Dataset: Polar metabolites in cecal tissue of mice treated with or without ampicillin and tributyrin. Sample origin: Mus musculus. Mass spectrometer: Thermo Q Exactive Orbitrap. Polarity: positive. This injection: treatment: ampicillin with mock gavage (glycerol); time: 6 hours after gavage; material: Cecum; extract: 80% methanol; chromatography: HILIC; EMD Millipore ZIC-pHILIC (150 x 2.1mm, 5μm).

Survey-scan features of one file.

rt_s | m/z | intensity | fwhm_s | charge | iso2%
158 | 260.132 | 5.7e5 | 14 | 1 | -
158 | 274.274 | 4.4e5 | 18 | 1 | -
158 | 264.139 | 2.9e5 | 14 | 1 | -
158 | 158.118 | 2.3e5 | 16 | - | -
158 | 253.165 | 1.8e5 | 13 | - | -
158 | 128.107 | 1.6e5 | 14 | - | -
158 | 190.144 | 1.1e5 | 13 | - | -
158 | 141.102 | 8.7e4 | 11 | - | -
158 | 251.149 | 7.9e4 | 11 | - | -
158 | 257.222 | 6.8e4 | 13 | - | -
158 | 257.139 | 5.7e4 | 23 | - | -
158 | 385.379 | 4.7e4 | 11 | - | -
159 | 662.438 | 3.9e5 | 14 | - | -
159 | 762.528 | 3.0e5 | 16 | 1 | -
159 | 623.411 | 2.7e5 | 14 | - | -
159 | 648.423 | 2.3e5 | 14 | - | -
159 | 841.647 | 1.7e5 | 13 | - | -
159 | 634.407 | 1.2e5 | 11 | - | -
160 | 327.201 | 1.5e5 | 13 | - | -
160 | 276.196 | 1.2e5 | 27 | - | -
160 | 143.107 | 8.3e4 | 30 | - | -
160 | 200.128 | 8.1e4 | 20 | - | -
160 | 140.107 | 7.4e4 | 14 | - | -
160 | 128.071 | 7.4e4 | 22 | - | -
160 | 269.211 | 6.6e4 | 16 | - | -
160 | 160.097 | 6.5e4 | 11 | - | -
160 | 157.134 | 6.2e4 | 18 | - | -
160 | 233.138 | 5.4e4 | 11 | - | -
160 | 234.134 | 4.8e4 | 9 | - | -
160 | 638.309 | 2.0e5 | 14 | - | -
160 | 621.310 | 1.4e5 | 9 | - | -
160 | 824.651 | 1.4e5 | 7 | - | -
162 | 290.269 | 4.7e5 | 14 | 1 | -
162 | 219.113 | 4.1e5 | 11 | 1 | -
162 | 253.155 | 2.6e5 | 25 | - | -
162 | 212.164 | 2.2e5 | 9 | - | -
162 | 270.155 | 1.4e5 | 9 | - | -
162 | 202.086 | 1.0e5 | 11 | - | -
162 | 156.102 | 1.0e5 | 20 | - | -
162 | 292.175 | 1.0e5 | 23 | - | -
